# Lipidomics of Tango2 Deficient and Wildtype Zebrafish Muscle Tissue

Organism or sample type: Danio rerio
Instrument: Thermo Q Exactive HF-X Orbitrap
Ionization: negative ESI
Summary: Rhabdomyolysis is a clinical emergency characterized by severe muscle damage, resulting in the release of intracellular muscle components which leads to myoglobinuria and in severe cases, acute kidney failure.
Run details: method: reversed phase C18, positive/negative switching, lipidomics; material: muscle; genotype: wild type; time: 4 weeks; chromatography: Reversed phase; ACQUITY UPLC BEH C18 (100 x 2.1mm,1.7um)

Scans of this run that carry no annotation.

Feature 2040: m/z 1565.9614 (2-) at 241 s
<peaks>
127.9669:110
143.6568:113
191.7826:130
215.6913:366
215.7175:1000
293.0506:113
346.6278:134
</peaks>

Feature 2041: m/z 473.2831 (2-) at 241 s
<peaks>
60.7704:33
60.7734:45
162.8388:25
191.2778:25
205.1591:26
215.6981:293
412.9891:33
452.9770:29
457.2520:36
473.2835:1000
</peaks>

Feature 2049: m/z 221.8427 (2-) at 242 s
<peaks>
60.9203:7
162.8386:198
176.8365:17
184.8764:7
186.8738:7
202.8875:7
203.8313:16
203.8765:7
204.8837:13
221.8425:1000
</peaks>

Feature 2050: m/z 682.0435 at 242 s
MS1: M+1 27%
<peaks>
92.9944:41
143.0111:183
213.0143:395
215.9177:396
229.8876:43
239.0115:50
330.8218:43
453.0338:1000
650.0552:136
682.0434:416
</peaks>

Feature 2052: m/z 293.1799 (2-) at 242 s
<peaks>
60.7523:20
96.9591:514
215.8567:21
215.8822:72
244.9839:14
252.9901:30
272.9977:36
293.1797:1000
301.7066:17
</peaks>

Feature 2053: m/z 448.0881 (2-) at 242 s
<peaks>
60.7487:66
125.8725:1000
126.8807:129
127.7342:45
157.8623:280
160.8417:42
215.8654:463
253.3651:43
260.0956:47
403.0908:598
</peaks>

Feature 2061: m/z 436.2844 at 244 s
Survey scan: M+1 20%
<peaks>
78.9581:885
140.0112:531
152.9951:42
158.8463:279
196.0379:743
215.1950:38
215.2211:169
239.2383:524
375.2314:80
436.2842:1000
</peaks>

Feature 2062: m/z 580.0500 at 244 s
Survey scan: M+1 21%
<peaks>
60.9251:21
215.0696:78
215.0961:45
295.2641:13
301.7065:12
367.0354:85
491.0432:11
559.0379:20
560.0397:18
580.0500:1000
</peaks>

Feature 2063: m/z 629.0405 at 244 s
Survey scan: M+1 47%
<peaks>
87.8912:14
160.8419:18
219.1162:66
313.7659:16
609.0296:19
629.0396:1000
</peaks>

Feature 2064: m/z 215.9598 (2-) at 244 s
<peaks>
60.9185:23
61.9873:24
122.8930:23
125.8725:1000
126.8803:84
157.8626:285
170.8706:42
172.9923:34
</peaks>

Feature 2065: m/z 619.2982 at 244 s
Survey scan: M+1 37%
<peaks>
60.9131:90
60.9163:130
78.9581:506
215.0926:1000
267.1153:170
351.1737:526
619.2978:944
</peaks>

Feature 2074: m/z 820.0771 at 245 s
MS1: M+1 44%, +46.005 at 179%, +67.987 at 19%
<peaks>
197.8893:179
204.1745:186
278.8034:215
301.7042:382
820.0797:1000
</peaks>

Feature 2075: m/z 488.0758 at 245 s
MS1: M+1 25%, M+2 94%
<peaks>
73.0398:37
125.8723:30
160.8417:1000
217.0548:44
259.1066:37
260.1109:21
453.1070:25
488.0770:195
</peaks>

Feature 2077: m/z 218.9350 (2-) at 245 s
<peaks>
129.8665:197
160.8417:1000
170.9872:135
174.9893:453
178.9918:154
190.9921:125
198.9819:151
199.0006:192
201.8351:223
202.8869:114
</peaks>

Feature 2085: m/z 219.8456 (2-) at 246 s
<peaks>
129.8666:16
159.8932:6
160.8416:105
161.8561:5
184.8758:12
201.8349:15
201.8796:9
202.8869:18
218.1472:8
219.8455:1000
</peaks>

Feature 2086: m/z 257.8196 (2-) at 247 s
<peaks>
219.8454:493
221.8425:1000
257.8202:29
</peaks>

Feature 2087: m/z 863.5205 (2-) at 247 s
<peaks>
218.1948:1000
435.0184:582
475.0331:233
649.0321:213
650.0488:330
682.0424:299
</peaks>

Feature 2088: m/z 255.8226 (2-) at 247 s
<peaks>
219.8454:1000
</peaks>

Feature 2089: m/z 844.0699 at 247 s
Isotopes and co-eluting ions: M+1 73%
<peaks>
60.9173:1000
345.4103:410
388.9135:420
517.8426:406
539.0151:438
701.6157:586
701.7310:420
844.0601:433
</peaks>

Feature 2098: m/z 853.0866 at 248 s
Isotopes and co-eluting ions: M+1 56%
<peaks>
60.9176:375
193.8823:190
219.8013:176
329.1872:188
640.7857:213
701.7280:353
726.3066:218
811.6677:193
853.0856:1000
</peaks>

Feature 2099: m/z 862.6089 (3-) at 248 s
<peaks>
215.5577:1000
215.5834:292
</peaks>

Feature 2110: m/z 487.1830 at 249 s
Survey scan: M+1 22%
<peaks>
73.0397:222
85.0397:22
125.8724:29
158.8460:89
158.9505:27
160.8416:1000
173.0578:30
259.1069:288
453.1069:32
487.1827:172
</peaks>

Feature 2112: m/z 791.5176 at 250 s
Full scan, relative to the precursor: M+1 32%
<peaks>
87.9178:157
133.0621:148
217.2547:354
277.2173:1000
461.4550:179
568.1013:176
791.5085:485
</peaks>

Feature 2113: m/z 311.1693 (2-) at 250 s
<peaks>
60.6385:28
117.8147:18
183.0116:75
217.2587:112
250.9944:36
262.9959:20
270.9991:40
290.9822:77
301.6621:20
311.1693:1000
</peaks>

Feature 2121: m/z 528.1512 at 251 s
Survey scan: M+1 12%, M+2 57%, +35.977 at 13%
<peaks>
125.8725:684
126.8803:308
139.8882:27
141.8677:112
155.8833:64
157.8632:136
159.8772:40
160.8414:34
168.8913:75
455.1221:1000
</peaks>

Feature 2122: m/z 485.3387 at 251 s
<peaks>
78.9580:54
96.9592:51
140.0115:45
158.8460:391
173.0812:29
196.0378:88
219.0237:61
288.2930:1000
382.1531:27
485.3389:46
</peaks>

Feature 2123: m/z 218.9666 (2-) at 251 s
<peaks>
129.8663:122
160.8416:1000
170.9870:104
174.9895:344
175.0369:93
178.9925:159
198.9817:118
198.9995:191
201.8348:215
215.9819:333
</peaks>

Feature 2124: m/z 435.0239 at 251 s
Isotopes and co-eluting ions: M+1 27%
<peaks>
60.9265:15
97.9641:6
162.8380:8
327.0061:21
347.0115:26
347.9938:6
374.9905:10
395.0006:7
415.0208:28
435.0233:1000
</peaks>

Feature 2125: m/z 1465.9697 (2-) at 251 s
<peaks>
106.8015:286
125.1312:287
142.0809:314
230.8975:335
247.6160:336
709.1982:1000
771.8225:376
</peaks>

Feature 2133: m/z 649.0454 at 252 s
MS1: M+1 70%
<peaks>
213.0139:21
215.7713:81
215.7984:56
347.0132:18
367.0192:18
387.0265:20
435.0230:214
580.0512:23
629.0392:39
649.0466:1000
</peaks>

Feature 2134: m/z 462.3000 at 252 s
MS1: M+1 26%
<peaks>
50.0765:40
78.9580:881
140.0110:517
160.8416:230
162.8384:103
196.0376:776
265.2545:327
298.0144:48
401.2475:92
462.2996:1000
</peaks>

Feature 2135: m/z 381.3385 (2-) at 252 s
<peaks>
60.9209:40
96.9591:87
154.0532:50
208.0755:56
240.0657:58
301.7028:44
320.9970:22
340.9886:58
360.9951:30
381.3383:1000
</peaks>

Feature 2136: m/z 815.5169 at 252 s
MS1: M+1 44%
<peaks>
218.7706:1000
218.7967:446
301.2210:398
672.4248:320
815.5173:791
</peaks>

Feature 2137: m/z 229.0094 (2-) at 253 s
<peaks>
80.9159:358
92.9948:18
125.8724:81
181.8974:43
188.9966:33
204.8844:18
209.0033:44
218.7530:17
218.7792:29
229.0100:1000
</peaks>

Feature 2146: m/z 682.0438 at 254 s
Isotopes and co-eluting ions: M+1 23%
<peaks>
63.9125:54
143.0113:151
213.0147:328
228.9476:45
296.8363:44
369.1293:43
453.0340:1000
603.7501:54
650.0474:100
682.0411:488
</peaks>

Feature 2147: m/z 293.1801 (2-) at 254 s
<peaks>
60.8017:20
96.9592:530
215.5170:26
215.5427:72
233.0037:12
244.9833:12
252.9887:34
272.9962:32
293.1797:1000
</peaks>

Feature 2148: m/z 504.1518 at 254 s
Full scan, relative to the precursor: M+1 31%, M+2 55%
<peaks>
125.8723:593
126.8804:321
133.0402:46
141.8679:134
157.8624:144
160.8426:84
162.8386:79
168.8907:70
219.0856:257
431.1224:1000
</peaks>

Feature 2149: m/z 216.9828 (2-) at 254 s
<peaks>
61.9873:74
125.8726:89
126.8730:89
127.8695:1000
145.0263:193
159.8597:240
172.9925:471
176.9969:84
197.0032:105
219.0681:117
</peaks>

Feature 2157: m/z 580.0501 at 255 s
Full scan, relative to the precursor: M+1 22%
<peaks>
60.9164:10
60.9196:17
215.0866:19
215.1126:102
295.2667:10
367.0361:101
491.0479:15
559.0370:18
560.0488:18
580.0501:1000
</peaks>

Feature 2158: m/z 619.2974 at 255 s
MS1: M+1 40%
<peaks>
78.9580:564
124.0934:42
162.8394:45
205.1605:72
219.1277:128
267.1160:151
351.1741:662
528.5793:49
619.2975:1000
</peaks>

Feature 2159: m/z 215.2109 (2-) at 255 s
<peaks>
125.8724:1000
126.8805:62
128.9954:44
157.8626:270
166.9928:68
170.8707:39
182.8592:65
194.9876:120
195.0074:32
219.1513:30
</peaks>

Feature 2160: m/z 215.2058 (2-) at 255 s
<peaks>
122.8932:47
125.8724:1000
126.8804:74
157.8625:268
166.9924:75
170.8702:36
182.8591:54
194.9870:146
195.0068:30
197.1174:30
</peaks>

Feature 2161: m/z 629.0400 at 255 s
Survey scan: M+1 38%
<peaks>
52.8994:14
60.9215:29
60.9248:27
215.0611:182
215.0873:64
405.7047:14
481.0049:25
529.7686:14
629.0392:1000
</peaks>

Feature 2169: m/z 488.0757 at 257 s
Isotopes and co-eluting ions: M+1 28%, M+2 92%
<peaks>
125.8725:29
160.8416:1000
453.1042:22
488.0762:219
</peaks>

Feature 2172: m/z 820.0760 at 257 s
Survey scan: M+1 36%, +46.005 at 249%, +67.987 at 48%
<peaks>
101.0289:184
186.0381:188
219.0292:741
260.1241:158
267.0895:181
628.2221:172
820.0820:1000
</peaks>

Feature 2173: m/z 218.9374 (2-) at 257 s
<peaks>
129.8669:128
160.8416:1000
170.9872:106
174.9898:332
178.9925:175
190.9919:81
198.9820:140
198.9993:192
201.8350:134
202.8876:67
</peaks>

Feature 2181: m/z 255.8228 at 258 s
<peaks>
219.8455:1000
</peaks>

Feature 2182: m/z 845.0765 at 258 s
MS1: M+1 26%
<peaks>
60.9196:673
60.9236:377
60.9266:551
201.7715:333
301.7042:1000
321.3862:391
373.2367:352
702.3032:337
702.5009:528
845.0728:682
</peaks>

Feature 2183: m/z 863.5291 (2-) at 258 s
<peaks>
213.0122:276
217.0407:926
217.0679:887
367.0160:379
435.0188:1000
580.0482:289
</peaks>

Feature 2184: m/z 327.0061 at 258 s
<peaks>
59.0128:505
60.9220:85
121.1011:70
135.1168:64
229.1961:242
249.1847:70
283.2435:931
286.9923:72
307.0017:217
327.0061:1000
</peaks>

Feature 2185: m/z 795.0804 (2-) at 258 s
<peaks>
60.9183:902
82.6423:259
205.7787:276
230.6664:331
301.7145:464
350.8459:268
701.4471:460
795.0742:1000
</peaks>

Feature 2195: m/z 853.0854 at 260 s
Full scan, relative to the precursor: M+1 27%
<peaks>
83.9039:212
88.0399:202
121.0170:218
168.8909:250
230.0488:213
342.6607:230
853.0848:1000
</peaks>

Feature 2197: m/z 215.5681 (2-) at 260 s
<peaks>
122.8937:32
125.8725:1000
126.8803:74
157.8626:276
166.9927:41
170.8710:33
182.8593:25
194.9873:57
219.1021:24
</peaks>

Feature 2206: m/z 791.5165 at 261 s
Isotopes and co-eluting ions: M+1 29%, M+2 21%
<peaks>
64.0276:69
107.9976:74
257.7250:68
277.2177:1000
277.2456:85
329.0601:70
422.6609:68
584.0605:85
736.6927:78
791.5208:344
</peaks>

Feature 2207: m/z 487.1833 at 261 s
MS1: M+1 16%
<peaks>
73.0397:129
125.8725:24
158.8457:57
160.8416:1000
173.0584:26
259.1068:209
453.1055:31
487.1835:135
</peaks>

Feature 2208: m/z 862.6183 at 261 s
<peaks>
213.0143:331
215.7929:1000
215.8182:294
301.0164:122
376.8295:131
529.5847:108
792.2798:112
</peaks>

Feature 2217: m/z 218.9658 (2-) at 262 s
<peaks>
129.8665:159
160.8416:1000
170.9869:121
174.9896:353
175.0376:92
178.9922:141
190.9913:114
198.9816:114
198.9990:126
201.8349:147
</peaks>

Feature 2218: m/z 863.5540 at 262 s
<peaks>
95.0586:109
148.9755:127
213.0148:364
215.9638:1000
215.9890:241
338.7652:151
367.0195:143
424.1935:122
</peaks>

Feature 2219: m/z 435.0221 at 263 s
<peaks>
125.0837:5
215.7631:44
215.7881:10
301.7066:9
327.0066:22
347.0127:17
374.9877:5
395.0120:7
415.0226:22
435.0231:1000
</peaks>

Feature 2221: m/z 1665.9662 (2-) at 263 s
<peaks>
118.9219:348
142.9919:418
154.7538:461
226.3155:382
304.1960:343
711.9677:519
712.0983:1000
1707.2349:512
</peaks>

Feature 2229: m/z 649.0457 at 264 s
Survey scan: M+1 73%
<peaks>
64.0966:15
213.0153:28
347.0106:26
367.0194:23
387.0228:24
435.0234:214
436.0348:15
580.0483:17
629.0400:32
649.0460:1000
</peaks>

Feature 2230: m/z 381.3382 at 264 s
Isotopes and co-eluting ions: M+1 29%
<peaks>
60.9223:31
96.9591:75
126.8805:23
154.0535:45
208.0750:39
240.0650:32
320.9976:16
340.9866:30
360.9922:31
381.3383:1000
</peaks>

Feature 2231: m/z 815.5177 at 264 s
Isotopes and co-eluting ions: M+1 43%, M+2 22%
<peaks>
60.9193:512
96.9592:299
288.1710:291
301.2184:1000
482.5256:264
607.5994:274
666.2542:324
815.5098:948
</peaks>

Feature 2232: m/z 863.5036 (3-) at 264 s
<peaks>
218.7060:1000
435.0190:388
</peaks>

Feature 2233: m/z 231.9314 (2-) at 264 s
<peaks>
99.9249:620
115.9200:445
116.9280:326
127.8694:1000
142.9434:267
143.9513:366
175.9415:764
181.8976:313
186.9340:439
187.9416:535
</peaks>

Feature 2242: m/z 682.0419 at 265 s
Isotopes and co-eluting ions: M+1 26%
<peaks>
83.0143:45
128.8400:44
143.0111:214
213.0144:380
229.0114:52
316.3651:41
453.0339:1000
560.4290:44
650.0504:89
682.0429:516
</peaks>

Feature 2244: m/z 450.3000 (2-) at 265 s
<peaks>
60.5709:109
78.9581:729
140.0112:533
196.0382:743
219.0224:221
221.8435:202
253.2531:516
390.9880:90
431.0099:129
450.2993:1000
</peaks>

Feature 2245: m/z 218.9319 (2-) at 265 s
<peaks>
127.8693:133
129.8663:235
132.9902:88
160.8416:1000
170.9869:136
174.9898:477
178.9921:157
198.9823:177
198.9992:190
201.8351:288
</peaks>

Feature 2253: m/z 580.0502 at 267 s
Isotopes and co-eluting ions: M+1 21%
<peaks>
60.9245:15
177.2262:7
215.0885:102
319.0392:8
352.4087:8
367.0368:86
491.0464:18
559.0365:14
560.0463:18
580.0502:1000
</peaks>

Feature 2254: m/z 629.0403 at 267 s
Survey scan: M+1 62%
<peaks>
56.0505:13
123.0167:14
219.1333:69
224.0682:15
238.9507:14
609.0283:17
629.0392:1000
</peaks>

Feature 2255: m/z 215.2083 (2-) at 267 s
<peaks>
122.8931:34
125.8725:1000
126.8801:76
128.9948:31
157.8626:262
159.0421:23
166.9921:57
170.8706:39
182.8598:55
194.9875:86
</peaks>

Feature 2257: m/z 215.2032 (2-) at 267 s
<peaks>
122.8936:40
125.8724:1000
126.8804:74
128.9951:32
157.8626:284
166.9920:61
170.8705:28
182.8587:52
194.9870:86
219.1262:35
</peaks>

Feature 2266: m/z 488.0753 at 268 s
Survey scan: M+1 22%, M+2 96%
<peaks>
73.0398:120
125.8725:37
126.8802:27
160.8416:1000
219.1087:43
219.1346:29
259.1052:119
260.1102:42
453.1062:34
488.0779:169
</peaks>

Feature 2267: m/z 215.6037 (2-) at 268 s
<peaks>
122.8936:28
125.8724:1000
126.8804:76
157.8625:284
166.9917:28
170.8707:41
194.9869:47
</peaks>

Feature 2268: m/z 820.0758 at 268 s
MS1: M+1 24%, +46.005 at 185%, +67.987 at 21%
<peaks>
61.9978:127
219.1305:361
454.4685:137
820.0768:1000
</peaks>

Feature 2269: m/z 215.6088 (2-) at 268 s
<peaks>
125.8724:1000
126.8803:75
157.8625:258
166.9928:31
170.8705:44
194.9877:39
219.1041:30
</peaks>

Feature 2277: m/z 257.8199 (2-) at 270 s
<peaks>
219.8456:469
221.8425:1000
257.8201:23
</peaks>

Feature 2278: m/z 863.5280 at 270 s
<peaks>
92.9777:367
109.1212:348
129.8403:384
149.9715:394
213.0158:1000
254.0038:419
323.0099:388
400.1060:423
553.1486:379
</peaks>

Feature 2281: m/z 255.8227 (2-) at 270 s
<peaks>
201.8349:20
219.8455:1000
</peaks>

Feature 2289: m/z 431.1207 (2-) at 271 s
<peaks>
128.8773:55
143.0501:44
171.0564:51
173.0579:397
199.0374:669
231.0093:52
231.0751:1000
301.6573:79
390.9899:74
411.0064:114
</peaks>

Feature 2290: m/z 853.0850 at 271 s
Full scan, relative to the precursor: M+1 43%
<peaks>
152.1400:105
173.9938:124
205.9727:111
213.0148:177
215.8156:341
215.8410:1000
410.8982:135
541.2762:122
853.0867:451
</peaks>

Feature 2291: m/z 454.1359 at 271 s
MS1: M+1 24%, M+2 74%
<peaks>
125.8725:466
126.8804:205
141.8676:102
155.8833:65
157.8622:106
159.8781:39
168.8908:81
301.7038:38
381.1064:1000
454.1345:54
</peaks>

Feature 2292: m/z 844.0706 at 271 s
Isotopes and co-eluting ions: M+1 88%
<peaks>
60.9205:1000
60.9238:961
87.0288:666
227.9502:571
228.9638:544
381.0147:520
683.1744:610
</peaks>

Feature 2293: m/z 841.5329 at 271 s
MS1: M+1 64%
<peaks>
60.9185:955
126.0486:424
217.9832:358
245.8922:366
537.0257:389
615.0370:379
701.9286:913
841.5220:1000
</peaks>

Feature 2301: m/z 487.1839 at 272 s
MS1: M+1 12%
<peaks>
73.0397:733
85.0397:104
160.8414:202
162.8384:31
173.0579:94
215.7897:173
215.8161:163
219.9852:33
259.1067:1000
487.1836:643
</peaks>

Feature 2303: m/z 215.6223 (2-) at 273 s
<peaks>
60.9208:20
122.8931:29
125.8724:1000
126.8801:78
157.8625:270
166.9923:34
170.8707:40
194.9875:45
</peaks>

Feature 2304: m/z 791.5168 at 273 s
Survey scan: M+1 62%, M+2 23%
<peaks>
196.9691:81
219.1236:366
277.2182:1000
513.2914:108
732.9585:99
791.5208:404
</peaks>

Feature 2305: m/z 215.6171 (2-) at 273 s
<peaks>
122.8936:24
125.8724:1000
126.8805:70
157.8625:265
166.9922:28
170.8703:36
194.9877:50
219.1077:33
</peaks>

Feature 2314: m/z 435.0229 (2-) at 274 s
<peaks>
60.7900:13
169.7055:7
215.5863:50
215.6127:17
233.0065:9
327.0045:25
347.0103:22
367.0179:10
415.0121:22
435.0233:1000
</peaks>

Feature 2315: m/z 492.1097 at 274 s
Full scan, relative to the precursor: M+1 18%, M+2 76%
<peaks>
125.8725:221
127.8698:235
162.8388:427
164.8359:834
184.8769:144
220.8531:1000
295.2646:216
381.1076:274
383.1042:741
456.1319:620
</peaks>

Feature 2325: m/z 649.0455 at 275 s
<peaks>
60.9199:16
60.9231:24
213.0133:16
307.7123:14
347.0102:20
367.0192:16
435.0235:191
580.0491:23
629.0376:39
649.0465:1000
</peaks>

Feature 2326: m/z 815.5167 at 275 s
<peaks>
85.0796:130
216.1566:1000
216.1823:484
445.5009:158
521.1380:166
815.5135:214
</peaks>

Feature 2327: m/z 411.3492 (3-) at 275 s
<peaks>
158.8471:28
216.4351:97
216.4605:36
349.3471:73
350.9860:34
370.9972:47
390.9961:105
392.0033:26
393.3380:251
411.3491:1000
</peaks>

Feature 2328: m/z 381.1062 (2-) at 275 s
<peaks>
96.9590:101
125.8725:261
126.8803:702
154.0529:99
208.0746:111
216.1157:202
240.0647:109
340.9889:90
360.9949:70
381.1068:1000
</peaks>

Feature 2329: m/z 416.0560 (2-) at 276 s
<peaks>
60.7224:25
60.7253:25
160.8415:290
162.8385:1000
216.1003:91
216.1267:64
301.6635:22
381.0948:36
382.0236:20
</peaks>

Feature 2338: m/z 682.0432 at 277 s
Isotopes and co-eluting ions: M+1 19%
<peaks>
92.9947:45
143.0105:233
213.0143:331
215.8570:428
239.0116:82
404.1175:40
453.0334:1000
650.0569:91
675.6660:39
682.0440:369
</peaks>

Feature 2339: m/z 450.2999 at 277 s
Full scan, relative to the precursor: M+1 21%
<peaks>
78.9580:674
96.0510:42
140.0112:500
146.8677:81
196.0379:635
253.2543:402
389.2473:68
411.0002:59
431.0108:105
450.2999:1000
</peaks>

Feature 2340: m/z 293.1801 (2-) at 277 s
<peaks>
60.9268:14
96.9592:535
217.5121:26
217.5444:14
244.9834:12
252.9897:34
272.9967:32
293.1798:1000
301.6412:11
301.7105:19
</peaks>

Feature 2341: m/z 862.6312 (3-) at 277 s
<peaks>
435.0215:740
702.1529:1000
</peaks>

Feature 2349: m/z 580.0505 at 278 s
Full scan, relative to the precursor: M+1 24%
<peaks>
60.9266:11
215.0620:9
215.0867:74
230.8864:5
367.0360:66
491.0484:12
511.0521:9
559.0369:19
560.0447:17
580.0499:1000
</peaks>

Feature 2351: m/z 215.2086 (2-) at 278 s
<peaks>
122.8935:36
125.8724:1000
126.8804:68
128.9955:37
157.8626:281
166.9923:64
170.8705:33
182.8593:70
194.9880:128
219.1282:38
</peaks>

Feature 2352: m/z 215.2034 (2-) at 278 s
<peaks>
125.8725:1000
126.8801:57
128.9954:50
157.8625:256
166.9925:73
170.8707:29
182.8583:66
194.9876:133
195.0070:32
197.1191:33
</peaks>

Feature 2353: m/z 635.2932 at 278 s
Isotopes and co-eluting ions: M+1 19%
<peaks>
60.9232:138
78.9582:275
215.0558:869
367.1683:266
402.9472:57
635.2916:1000
</peaks>

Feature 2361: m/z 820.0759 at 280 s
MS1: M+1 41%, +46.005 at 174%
<peaks>
58.0484:145
59.9580:144
60.9291:337
154.0977:148
468.7103:155
473.6992:156
520.2803:187
711.0321:433
716.0511:172
820.0833:1000
</peaks>

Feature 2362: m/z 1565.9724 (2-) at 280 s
<peaks>
140.9658:103
178.5298:99
215.6570:1000
215.6824:209
</peaks>

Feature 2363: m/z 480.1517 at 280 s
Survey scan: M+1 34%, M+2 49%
<peaks>
78.9582:45
125.8725:438
126.8801:212
141.8677:103
155.8835:56
157.8625:121
168.8916:63
283.2650:350
407.1220:1000
480.1529:57
</peaks>

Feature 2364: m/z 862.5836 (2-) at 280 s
<peaks>
60.5720:353
77.8959:253
89.2931:227
178.2922:244
213.0143:618
219.0250:1000
219.0506:445
277.0977:216
394.5294:317
413.4837:218
</peaks>

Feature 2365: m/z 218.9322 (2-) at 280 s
<peaks>
129.8666:129
160.8415:1000
170.9868:128
174.9897:491
178.9923:223
190.9917:115
198.9816:193
198.9994:234
201.8343:209
202.8870:130
</peaks>

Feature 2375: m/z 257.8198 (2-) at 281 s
<peaks>
219.8455:486
221.8425:1000
257.8200:33
</peaks>

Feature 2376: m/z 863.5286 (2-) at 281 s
<peaks>
181.6150:259
218.1953:1000
367.0126:329
387.0208:278
435.0184:861
589.4872:306
650.0563:482
</peaks>

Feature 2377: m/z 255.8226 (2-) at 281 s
<peaks>
219.8455:1000
</peaks>

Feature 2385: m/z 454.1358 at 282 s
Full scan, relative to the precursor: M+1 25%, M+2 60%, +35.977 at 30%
<peaks>
60.9230:21
125.8724:441
126.8802:160
141.8676:72
155.8830:59
157.8628:111
159.8783:26
168.8909:72
381.1064:1000
454.1373:52
</peaks>

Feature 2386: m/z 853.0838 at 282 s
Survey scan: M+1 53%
<peaks>
60.7805:261
121.6719:146
122.2236:124
215.6536:1000
215.6789:312
232.6382:146
260.6148:129
301.7056:203
453.5631:140
495.1834:120
</peaks>

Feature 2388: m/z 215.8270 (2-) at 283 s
<peaks>
60.7384:24
122.8934:25
125.8724:1000
126.8801:83
157.8626:272
166.9919:24
170.8705:40
194.9864:29
</peaks>

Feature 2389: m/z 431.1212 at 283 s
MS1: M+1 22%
<peaks>
128.8771:48
171.0559:67
173.0580:449
187.0971:46
199.0375:646
215.9983:228
231.0099:49
231.0751:1000
390.9910:91
411.0045:139
</peaks>

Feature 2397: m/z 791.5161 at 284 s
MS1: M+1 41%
<peaks>
96.9593:65
228.9102:23
277.2178:1000
301.7014:37
513.2905:121
791.5170:454
</peaks>

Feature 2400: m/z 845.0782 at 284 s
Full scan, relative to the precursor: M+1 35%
<peaks>
64.0104:85
95.9105:88
215.8443:1000
215.8700:128
430.0692:98
845.0735:319
</peaks>

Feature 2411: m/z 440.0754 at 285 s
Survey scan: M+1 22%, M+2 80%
<peaks>
160.8416:1000
162.8387:31
405.1082:38
440.0762:296
</peaks>
